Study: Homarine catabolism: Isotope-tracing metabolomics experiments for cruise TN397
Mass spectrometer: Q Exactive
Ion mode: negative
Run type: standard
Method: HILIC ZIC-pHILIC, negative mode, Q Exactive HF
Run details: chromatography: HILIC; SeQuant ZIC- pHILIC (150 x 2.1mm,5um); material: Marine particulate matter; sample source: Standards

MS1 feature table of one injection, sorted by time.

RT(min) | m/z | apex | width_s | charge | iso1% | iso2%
15.33 | 166.061 | 5.9e4 | 7 | - | - | -
15.33 | 158.046 | 5.4e4 | 20 | - | - | -
15.33 | 164.082 | 4.6e4 | 31 | - | - | -
15.33 | 183.067 | 4.2e4 | 38 | - | - | -
15.33 | 156.056 | 4.1e4 | 7 | - | - | -
15.35 | 200.094 | 4.2e4 | 31 | - | - | -
15.35 | 132.019 | 4.1e4 | 9 | - | - | -
15.38 | 84.027 | 6.1e4 | 62 | - | - | -
15.39 | 61.004 | 6.9e4 | 17 | - | - | -
15.39 | 61.004 | 6.6e4 | 9 | - | - | -
15.41 | 98.966 | 1.7e5 | 60 | - | - | -
15.41 | 203.093 | 4.0e4 | 20 | - | - | -
15.42 | 222.929 | 3.8e4 | 28 | - | - | -
15.50 | 111.019 | 1.5e5 | 44 | - | - | -
15.50 | 61.027 | 8.0e4 | 18 | - | - | -
15.50 | 160.062 | 5.2e4 | 12 | - | - | -
15.50 | 142.040 | 4.4e4 | 20 | - | - | -
15.50 | 85.040 | 4.4e4 | 20 | - | - | -
15.50 | 193.073 | 4.4e4 | 17 | - | - | -
15.52 | 122.035 | 2.9e5 | 44 | - | - | -
15.52 | 121.051 | 2.5e5 | 14 | - | - | -
15.52 | 107.043 | 2.5e5 | 44 | - | - | -
15.52 | 174.078 | 4.7e4 | 11 | - | - | -
15.52 | 146.054 | 4.4e4 | 6 | - | - | -
15.53 | 96.969 | 4.0e5 | 114 | - | - | -
15.55 | 216.089 | 5.2e4 | 19 | - | - | -
15.55 | 162.078 | 4.9e4 | 23 | - | - | -
15.55 | 107.037 | 4.8e4 | 54 | - | - | -
15.55 | 174.940 | 4.2e4 | 16 | - | - | -
15.55 | 94.040 | 4.2e4 | 22 | - | - | -
15.55 | 147.030 | 3.9e4 | 5 | - | - | -
15.58 | 207.953 | 3.7e4 | 16 | - | - | -
15.61 | 61.001 | 4.4e5 | 6 | - | - | -
15.63 | 117.045 | 3.6e4 | 13 | - | - | -
15.66 | 185.083 | 4.8e4 | 36 | - | - | -
15.67 | 121.051 | 2.2e5 | 8 | - | - | -
15.67 | 201.078 | 6.5e4 | 13 | - | - | -
15.67 | 188.057 | 3.7e4 | 18 | - | - | -
15.69 | 132.983 | 4.7e5 | 67 | - | - | -
15.70 | 240.871 | 7.3e4 | 16 | - | - | -
15.70 | 237.871 | 4.8e4 | 12 | - | - | -
15.72 | 135.944 | 1.5e5 | 35 | - | - | -
15.72 | 234.872 | 3.7e4 | 13 | - | - | -
15.73 | 178.062 | 5.1e4 | 36 | - | - | -
15.73 | 237.124 | 4.1e4 | 33 | - | - | -
15.75 | 61.027 | 7.5e4 | 12 | - | - | -
15.75 | 238.870 | 6.0e4 | 24 | - | - | -
15.75 | 188.954 | 3.6e4 | 10 | - | - | -
15.76 | 146.054 | 4.3e4 | 20 | - | - | -
15.78 | 121.051 | 2.2e5 | 7 | - | - | -
15.78 | 116.034 | 4.8e4 | 50 | - | - | -
15.80 | 61.002 | 1.4e5 | 6 | - | - | -
15.80 | 150.030 | 5.4e4 | 52 | - | - | -
15.80 | 115.029 | 4.1e4 | 26 | - | - | -
15.80 | 126.030 | 3.9e4 | 24 | - | - | -
15.81 | 80.011 | 4.6e4 | 37 | - | - | -
15.83 | 214.081 | 7.7e4 | 29 | - | - | -
15.84 | 115.014 | 3.6e4 | 19 | - | - | -
15.86 | 174.078 | 4.2e4 | 33 | - | - | -
15.86 | 203.093 | 3.9e4 | 7 | - | - | -
15.87 | 61.998 | 1.1e5 | 22 | - | - | -
15.87 | 88.039 | 3.6e4 | 17 | - | - | -
15.89 | 154.061 | 4.1e4 | 7 | - | - | -
15.89 | 272.924 | 3.6e4 | 10 | - | - | -
15.90 | 73.016 | 5.1e4 | 29 | - | - | -
15.90 | 61.010 | 4.4e4 | 10 | - | - | -
15.92 | 215.009 | 5.0e4 | 16 | - | - | -
15.92 | 115.003 | 3.6e4 | 16 | - | - | -
15.92 | 248.766 | 3.6e4 | 5 | - | - | -
15.94 | 61.017 | 4.4e5 | 4 | - | - | -
15.94 | 211.912 | 4.9e4 | 42 | - | - | -
15.97 | 212.235 | 3.8e4 | 13 | - | - | -
15.97 | 188.954 | 3.6e4 | 7 | - | - | -
15.98 | 142.040 | 4.1e4 | 11 | - | - | -
16.00 | 82.029 | 3.7e5 | 65 | - | - | -
16.00 | 66.008 | 2.9e5 | 7 | - | - | -
16.00 | 256.947 | 5.5e4 | 171 | - | - | -
16.01 | 158.046 | 5.7e4 | 22 | - | - | -
16.01 | 137.046 | 4.9e4 | 18 | - | - | -
16.03 | 61.027 | 7.9e4 | 22 | - | - | -
16.06 | 61.036 | 1.1e5 | 47 | - | - | -
16.08 | 214.080 | 9.0e4 | 23 | - | - | -
16.08 | 183.067 | 4.4e4 | 13 | - | - | -
16.09 | 156.056 | 4.9e4 | 21 | - | - | -
16.12 | 108.019 | 1.6e5 | 9 | - | - | -
16.12 | 138.066 | 1.5e5 | 9 | - | - | -
16.12 | 210.078 | 4.4e4 | 9 | - | - | -
16.12 | 146.054 | 4.1e4 | 9 | - | - | -
16.12 | 205.073 | 4.0e4 | 7 | - | - | -
16.12 | 158.016 | 3.9e4 | 15 | - | - | -
16.14 | 66.008 | 2.0e5 | 8 | - | - | -
16.14 | 104.024 | 5.7e4 | 7 | - | - | -
16.14 | 115.050 | 4.9e4 | 26 | - | - | -
16.14 | 61.043 | 4.6e4 | 11 | - | - | -
16.14 | 61.009 | 4.2e4 | 13 | - | - | -
16.14 | 102.988 | 3.8e4 | 24 | - | - | -
16.14 | 151.062 | 3.8e4 | 7 | - | - | -
16.15 | 89.013 | 9.4e4 | 14 | - | - | -
16.15 | 61.037 | 7.1e4 | 4 | - | - | -
16.15 | 115.029 | 4.0e4 | 7 | - | - | -
16.15 | 143.070 | 3.9e4 | 14 | - | - | -
16.17 | 203.093 | 4.0e4 | 7 | - | - | -
16.17 | 174.940 | 3.9e4 | 33 | - | - | -
16.18 | 61.001 | 4.5e5 | 53 | - | - | -
16.18 | 76.987 | 2.0e5 | 10 | - | - | -
16.18 | 92.049 | 1.3e5 | 209 | - | - | -
16.18 | 76.003 | 7.6e4 | 7 | - | - | -
16.20 | 107.037 | 5.6e4 | 17 | - | - | -
16.20 | 78.918 | 4.0e4 | 64 | - | - | -
16.28 | 122.035 | 2.3e5 | 5 | - | - | -
16.28 | 131.035 | 2.2e5 | 6 | - | - | -
16.28 | 130.040 | 1.9e5 | 5 | - | - | -
16.28 | 159.067 | 1.6e5 | 5 | - | - | -
16.28 | 157.051 | 1.5e5 | 6 | - | - | -
16.28 | 175.062 | 1.3e5 | 9 | - | - | -
16.28 | 121.040 | 1.2e5 | 11 | - | - | -
16.28 | 133.059 | 4.7e4 | 12 | - | - | -
16.29 | 138.030 | 5.9e4 | 14 | - | - | -
16.29 | 132.019 | 4.0e4 | 13 | - | - | -
16.31 | 116.034 | 4.0e4 | 17 | - | - | -
16.34 | 69.008 | 9.8e4 | 8 | - | - | -
16.34 | 76.003 | 7.3e4 | 8 | - | - | -
16.34 | 184.062 | 4.5e4 | 7 | - | - | -
16.34 | 162.078 | 4.3e4 | 8 | - | - | -
16.35 | 98.035 | 7.0e4 | 13 | - | - | -
16.37 | 122.035 | 3.0e5 | 5 | - | - | -
16.37 | 148.051 | 3.0e5 | 6 | - | - | -
16.37 | 107.024 | 2.5e5 | 10 | - | - | -
16.37 | 163.062 | 2.4e5 | 11 | - | - | -
16.37 | 133.051 | 2.2e5 | 6 | - | - | -
16.37 | 108.019 | 1.6e5 | 10 | - | - | -
16.37 | 160.051 | 9.8e4 | 9 | - | - | -
16.37 | 188.057 | 5.6e4 | 7 | - | - | -
16.37 | 135.030 | 5.1e4 | 9 | - | - | -
16.37 | 174.067 | 4.5e4 | 13 | - | - | -
16.37 | 158.046 | 4.5e4 | 14 | - | - | -
16.37 | 185.083 | 4.4e4 | 8 | - | - | -
16.37 | 135.067 | 4.0e4 | 7 | - | - | -
16.37 | 191.057 | 3.8e4 | 8 | - | - | -
16.37 | 161.083 | 3.7e4 | 8 | - | - | -
16.39 | 136.051 | 3.0e5 | 11 | - | - | -
16.39 | 66.008 | 3.0e5 | 10 | - | - | -
16.40 | 174.940 | 4.1e4 | 6 | - | - | -
16.42 | 205.159 | 6.8e4 | 12 | - | - | -
16.45 | 198.956 | 4.9e4 | 33 | - | - | -
16.47 | 122.035 | 3.2e5 | 4 | - | - | -
16.47 | 61.027 | 8.3e4 | 25 | - | - | -
16.50 | 214.081 | 7.8e4 | 29 | - | - | -
16.51 | 61.010 | 4.7e4 | 9 | - | - | -
16.51 | 263.912 | 3.8e4 | 12 | - | - | -
16.51 | 172.957 | 3.6e4 | 15 | - | - | -
16.53 | 214.933 | 4.2e4 | 7 | - | - | -
16.56 | 211.912 | 4.9e4 | 11 | - | - | -
16.57 | 145.051 | 3.9e5 | 4 | - | - | -
16.57 | 131.035 | 3.5e5 | 4 | - | - | -
16.57 | 105.045 | 3.5e5 | 4 | - | - | -
16.57 | 120.056 | 3.3e5 | 5 | - | - | -
16.57 | 122.035 | 3.1e5 | 5 | - | - | -
16.57 | 90.009 | 2.9e5 | 4 | - | - | -
16.57 | 130.040 | 2.9e5 | 4 | - | - | -
16.57 | 148.051 | 2.8e5 | 4 | - | - | -
16.57 | 133.051 | 2.6e5 | 4 | - | - | -
16.57 | 163.062 | 2.5e5 | 6 | - | - | -
16.57 | 157.051 | 2.3e5 | 5 | - | - | -
16.57 | 118.040 | 2.2e5 | 3 | - | - | -
16.57 | 121.051 | 2.2e5 | 6 | - | - | -
16.57 | 93.008 | 2.2e5 | 5 | - | - | -
16.57 | 134.035 | 2.1e5 | 6 | - | - | -
16.57 | 159.067 | 1.9e5 | 4 | - | - | -
16.57 | 150.066 | 1.8e5 | 5 | - | - | -
16.57 | 147.067 | 1.7e5 | 5 | - | - | -
16.57 | 116.024 | 1.2e5 | 5 | - | - | -
16.57 | 189.078 | 1.2e5 | 7 | - | - | -
16.57 | 119.024 | 1.2e5 | 4 | - | - | -
16.57 | 146.071 | 1.1e5 | 5 | - | - | -
16.57 | 135.055 | 7.2e4 | 9 | - | - | -
16.57 | 215.009 | 6.3e4 | 42 | - | - | -
16.57 | 134.071 | 5.8e4 | 8 | - | - | -
16.57 | 109.941 | 3.9e4 | 11 | - | - | -
16.59 | 174.940 | 3.7e4 | 9 | - | - | -
16.61 | 61.001 | 3.4e5 | 10 | - | - | -
16.62 | 117.018 | 9.3e4 | 98 | - | - | -
16.65 | 61.027 | 8.0e4 | 13 | - | - | -
16.65 | 93.000 | 4.1e4 | 6 | - | - | -
16.65 | 112.014 | 4.1e4 | 46 | - | - | -
16.67 | 211.912 | 5.2e4 | 14 | - | - | -
16.67 | 212.235 | 4.6e4 | 18 | - | - | -
16.67 | 272.924 | 4.3e4 | 33 | - | - | -
16.69 | 283.637 | 3.8e4 | 83 | - | - | -
16.72 | 67.029 | 5.9e4 | 8 | - | - | -
16.75 | 188.954 | 4.4e4 | 53 | - | - | -
16.75 | 144.975 | 4.0e4 | 16 | - | - | -
16.75 | 80.011 | 3.6e4 | 25 | - | - | -
16.76 | 132.056 | 3.3e5 | 6 | - | - | -
16.76 | 145.051 | 2.2e5 | 12 | - | - | -
16.76 | 122.035 | 2.0e5 | 12 | - | - | -
16.76 | 120.056 | 1.8e5 | 8 | - | - | -
16.76 | 131.035 | 1.5e5 | 6 | - | - | -
16.76 | 130.040 | 1.5e5 | 8 | - | - | -
16.76 | 90.009 | 1.5e5 | 5 | - | - | -
16.76 | 118.040 | 1.4e5 | 5 | - | - | -
16.76 | 121.051 | 1.3e5 | 6 | - | - | -
16.76 | 133.051 | 1.2e5 | 11 | - | - | -
16.76 | 157.051 | 1.1e5 | 5 | - | - | -
16.76 | 171.067 | 1.0e5 | 5 | - | - | -
16.76 | 159.067 | 1.0e5 | 8 | - | - | -
16.76 | 61.043 | 4.3e4 | 25 | - | - | -
16.76 | 187.062 | 4.2e4 | 8 | - | - | -
16.76 | 173.082 | 4.0e4 | 9 | - | - | -
16.76 | 173.046 | 3.6e4 | 6 | - | - | -
16.78 | 116.024 | 7.9e4 | 6 | - | - | -
16.78 | 214.934 | 3.6e4 | 18 | - | - | -
16.79 | 194.905 | 1.7e5 | 36 | - | - | -
16.81 | 99.925 | 5.4e4 | 34 | - | - | -
16.83 | 214.081 | 9.5e4 | 26 | - | - | -
16.83 | 110.043 | 5.4e4 | 10 | - | - | -
16.83 | 133.040 | 5.3e4 | 9 | - | - | -
16.83 | 113.023 | 4.2e4 | 7 | - | - | -
16.83 | 164.046 | 4.2e4 | 6 | - | - | -
16.83 | 166.061 | 4.2e4 | 6 | - | - | -
16.86 | 117.928 | 1.7e5 | 37 | - | - | -
16.86 | 61.004 | 8.5e4 | 18 | - | - | -
16.86 | 118.926 | 5.7e4 | 23 | - | - | -
16.86 | 61.009 | 3.8e4 | 5 | - | - | -
16.91 | 102.988 | 3.8e4 | 7 | - | - | -
16.92 | 105.045 | 3.9e5 | 4 | - | - | -
16.92 | 122.035 | 3.7e5 | 4 | - | - | -
16.92 | 148.051 | 3.7e5 | 4 | - | - | -
16.92 | 131.035 | 3.6e5 | 4 | - | - | -
16.92 | 120.056 | 3.6e5 | 4 | - | - | -
16.92 | 136.051 | 3.6e5 | 4 | - | - | -
16.92 | 118.040 | 3.0e5 | 4 | - | - | -
16.92 | 93.008 | 2.9e5 | 4 | - | - | -
16.92 | 130.040 | 2.9e5 | 4 | - | - | -
16.92 | 134.035 | 2.8e5 | 4 | - | - | -
16.92 | 90.009 | 2.8e5 | 5 | - | - | -
16.92 | 163.062 | 2.6e5 | 4 | - | - | -
16.92 | 121.051 | 2.6e5 | 4 | - | - | -
16.92 | 133.051 | 2.3e5 | 4 | - | - | -
16.92 | 110.035 | 2.2e5 | 13 | - | - | -
16.92 | 157.051 | 2.2e5 | 4 | - | - | -
16.92 | 107.024 | 2.1e5 | 5 | - | - | -
16.92 | 124.051 | 2.1e5 | 13 | - | - | -
16.92 | 159.067 | 2.0e5 | 4 | - | - | -
16.92 | 108.019 | 2.0e5 | 5 | - | - | -
16.92 | 150.066 | 1.8e5 | 4 | - | - | -
16.92 | 66.008 | 1.7e5 | 8 | - | - | -
16.92 | 171.067 | 1.6e5 | 5 | - | - | -
16.92 | 147.067 | 1.6e5 | 5 | - | - | -
16.92 | 162.067 | 1.5e5 | 4 | - | - | -
16.92 | 121.040 | 1.5e5 | 4 | - | - | -
16.92 | 133.040 | 1.4e5 | 3 | - | - | -
16.92 | 96.056 | 1.3e5 | 5 | - | - | -
16.92 | 189.078 | 1.2e5 | 6 | - | - | -
16.92 | 177.078 | 1.1e5 | 8 | - | - | -
16.92 | 89.013 | 1.1e5 | 6 | - | - | -
16.92 | 175.062 | 1.1e5 | 16 | - | - | -
16.92 | 161.046 | 1.1e5 | 5 | - | - | -
16.92 | 186.078 | 1.1e5 | 4 | - | - | -
16.92 | 149.046 | 1.1e5 | 6 | - | - | -
16.92 | 187.062 | 1.1e5 | 3 | - | - | -
16.92 | 202.073 | 9.5e4 | 6 | - | - | -
16.92 | 144.056 | 9.0e4 | 7 | - | - | -
16.92 | 160.051 | 9.0e4 | 5 | - | - | -
16.92 | 108.056 | 8.4e4 | 3 | - | - | -
16.92 | 172.062 | 8.2e4 | 7 | - | - | -
16.92 | 120.019 | 6.8e4 | 12 | - | - | -
16.92 | 152.046 | 6.8e4 | 4 | - | - | -
16.92 | 110.024 | 6.8e4 | 56 | - | - | -
16.92 | 164.046 | 6.6e4 | 4 | - | - | -
16.92 | 146.035 | 6.6e4 | 8 | - | - | -
16.92 | 166.062 | 6.4e4 | 7 | - | - | -
16.92 | 140.046 | 6.2e4 | 10 | - | - | -
16.92 | 173.083 | 6.0e4 | 11 | - | - | -
16.92 | 123.019 | 5.8e4 | 7 | - | - | -
16.92 | 67.029 | 5.4e4 | 11 | - | - | -
16.92 | 112.039 | 4.9e4 | 31 | - | - | -
16.92 | 84.027 | 4.7e4 | 8 | - | - | -
16.92 | 98.035 | 4.5e4 | 12 | - | - | -
16.92 | 94.004 | 4.1e4 | 10 | - | - | -
16.94 | 172.976 | 1.0e5 | 68 | - | - | -
16.95 | 158.016 | 3.7e4 | 5 | - | - | -
16.98 | 164.939 | 4.2e4 | 34 | - | - | -
17.00 | 61.017 | 2.8e5 | 7 | - | - | -
17.00 | 61.037 | 5.5e4 | 24 | - | - | -
17.01 | 84.019 | 8.0e4 | 9 | - | - | -
17.01 | 207.953 | 5.0e4 | 56 | - | - | -
17.03 | 174.974 | 3.6e4 | 23 | - | - | -
17.05 | 61.027 | 8.0e4 | 28 | - | - | -
17.05 | 119.024 | 6.2e4 | 6 | - | - | -
17.05 | 139.050 | 3.8e4 | 16 | - | - | -
17.11 | 214.082 | 8.1e4 | 8 | - | - | -
17.12 | 172.957 | 3.8e4 | 7 | - | - | -
17.12 | 263.912 | 3.6e4 | 14 | - | - | -
17.15 | 249.146 | 9.7e4 | 15 | - | - | -
17.17 | 128.071 | 9.6e4 | 12 | - | - | -
17.17 | 187.145 | 8.7e4 | 15 | - | - | -
17.17 | 114.933 | 7.4e4 | 20 | - | - | -
17.18 | 61.001 | 3.9e5 | 7 | - | - | -
17.18 | 118.926 | 4.5e4 | 19 | - | - | -
17.18 | 212.235 | 4.1e4 | 19 | - | - | -
17.20 | 198.956 | 3.6e4 | 36 | - | - | -
17.22 | 172.007 | 3.8e4 | 6 | - | - | -
17.23 | 135.944 | 2.2e5 | 96 | - | - | -
17.25 | 69.008 | 5.2e4 | 7 | - | - | -
17.26 | 135.970 | 3.9e4 | 14 | - | - | -
17.31 | 214.081 | 8.5e4 | 16 | - | - | -
17.31 | 211.912 | 5.2e4 | 15 | - | - | -
17.34 | 61.017 | 4.5e5 | 7 | - | - | -
17.34 | 124.058 | 3.8e4 | 48 | - | - | -
17.35 | 66.008 | 1.0e5 | 7 | - | - | -
17.35 | 108.019 | 9.2e4 | 4 | - | - | -
17.35 | 61.036 | 8.2e4 | 43 | - | - | -
17.35 | 65.997 | 8.1e4 | 16 | - | - | -
17.40 | 61.001 | 3.3e5 | 7 | - | - | -
17.40 | 127.050 | 5.3e4 | 7 | - | - | -
17.40 | 263.912 | 4.1e4 | 18 | - | - | -
17.42 | 112.936 | 1.8e5 | 13 | - | - | -
17.42 | 102.988 | 4.1e4 | 29 | - | - | -
17.45 | 112.014 | 4.0e4 | 24 | - | - | -
17.45 | 146.024 | 3.9e4 | 9 | - | - | -
17.52 | 122.035 | 1.7e5 | 4 | - | - | -
17.54 | 214.080 | 7.7e4 | 19 | - | - | -
17.57 | 61.001 | 2.4e5 | 7 | - | - | -
17.57 | 76.003 | 6.1e4 | 8 | - | - | -
17.57 | 214.078 | 4.6e4 | 17 | - | - | -
17.59 | 61.115 | 2.2e5 | 13 | - | - | -
17.59 | 272.924 | 4.6e4 | 67 | - | - | -
17.60 | 68.013 | 3.6e5 | 10 | - | - | -
17.60 | 163.062 | 2.1e5 | 8 | - | - | -
17.60 | 171.067 | 1.7e5 | 13 | - | - | -
17.60 | 175.062 | 1.3e5 | 25 | - | - | -
17.60 | 65.997 | 8.8e4 | 8 | - | - | -
17.60 | 140.046 | 5.4e4 | 8 | - | - | -
17.60 | 123.019 | 5.3e4 | 23 | - | - | -
17.62 | 82.040 | 3.3e5 | 53 | - | - | -
17.62 | 136.051 | 2.9e5 | 11 | - | - | -
17.62 | 82.029 | 2.7e5 | 9 | - | - | -
17.62 | 121.051 | 2.5e5 | 8 | - | - | -
17.62 | 122.035 | 2.5e5 | 5 | - | - | -
17.62 | 66.008 | 2.0e5 | 8 | - | - | -
17.62 | 107.024 | 1.8e5 | 8 | - | - | -
17.62 | 95.024 | 1.7e5 | 11 | - | - | -
17.62 | 121.040 | 1.4e5 | 11 | - | - | -
17.62 | 69.008 | 1.1e5 | 9 | - | - | -
17.62 | 138.066 | 1.0e5 | 8 | - | - | -
17.62 | 76.987 | 8.0e4 | 8 | - | - | -
17.62 | 67.029 | 7.5e4 | 21 | - | - | -
17.62 | 98.035 | 6.3e4 | 7 | - | - | -
17.62 | 127.050 | 4.9e4 | 9 | - | - | -
17.62 | 156.056 | 4.3e4 | 13 | - | - | -
17.62 | 112.039 | 4.2e4 | 21 | - | - | -
17.62 | 94.004 | 4.0e4 | 7 | - | - | -
17.62 | 150.030 | 3.8e4 | 8 | - | - | -
17.64 | 121.028 | 1.7e5 | 11 | - | - | -
17.65 | 96.959 | 4.6e5 | 6 | - | - | -
17.65 | 61.027 | 8.5e4 | 24 | - | - | -
17.67 | 145.051 | 4.5e5 | 11 | - | - | -
17.67 | 131.035 | 4.0e5 | 4 | - | - | -
17.67 | 105.045 | 3.4e5 | 11 | - | - | -
17.67 | 148.051 | 3.3e5 | 11 | - | - | -
17.67 | 118.040 | 3.2e5 | 7 | - | - | -
17.67 | 130.040 | 3.2e5 | 4 | - | - | -
17.67 | 90.009 | 2.8e5 | 4 | - | - | -
17.67 | 133.051 | 2.2e5 | 11 | - | - | -
17.67 | 157.051 | 2.2e5 | 8 | - | - | -
17.67 | 123.055 | 2.1e5 | 23 | - | - | -
17.67 | 147.067 | 1.7e5 | 9 | - | - | -
17.67 | 186.078 | 1.5e5 | 8 | - | - | -
17.67 | 96.056 | 1.2e5 | 6 | - | - | -
17.67 | 149.046 | 1.2e5 | 10 | - | - | -
17.67 | 89.013 | 1.1e5 | 9 | - | - | -
17.67 | 160.051 | 1.0e5 | 16 | - | - | -
17.67 | 172.062 | 8.7e4 | 10 | - | - | -
17.67 | 173.083 | 8.4e4 | 8 | - | - | -
17.67 | 133.040 | 7.5e4 | 39 | - | - | -
17.67 | 146.035 | 7.4e4 | 9 | - | - | -
17.67 | 135.055 | 7.4e4 | 11 | - | - | -
17.67 | 92.032 | 4.8e4 | 8 | - | - | -
17.67 | 164.082 | 4.2e4 | 11 | - | - | -
17.73 | 237.124 | 4.4e4 | 7 | - | - | -
17.73 | 143.070 | 3.7e4 | 31 | - | - | -
17.74 | 151.039 | 5.0e4 | 8 | - | - | -
17.74 | 113.023 | 4.2e4 | 6 | - | - | -
17.82 | 92.024 | 4.1e5 | 7 | - | - | -
17.82 | 122.035 | 2.5e5 | 6 | - | - | -
17.82 | 76.987 | 2.0e5 | 4 | - | - | -
17.82 | 177.078 | 8.2e4 | 36 | - | - | -
17.87 | 145.051 | 4.1e5 | 8 | - | - | -
17.87 | 136.051 | 3.2e5 | 6 | - | - | -
17.87 | 120.056 | 3.2e5 | 8 | - | - | -
17.87 | 131.035 | 2.7e5 | 9 | - | - | -
17.87 | 163.062 | 2.5e5 | 8 | - | - | -
17.87 | 134.035 | 2.5e5 | 8 | - | - | -
17.87 | 118.040 | 2.2e5 | 8 | - | - | -
17.87 | 107.043 | 2.0e5 | 10 | - | - | -
17.87 | 162.067 | 1.6e5 | 11 | - | - | -
17.87 | 108.056 | 7.2e4 | 18 | - | - | -
17.87 | 198.078 | 5.9e4 | 19 | - | - | -
17.87 | 108.039 | 5.2e4 | 9 | - | - | -
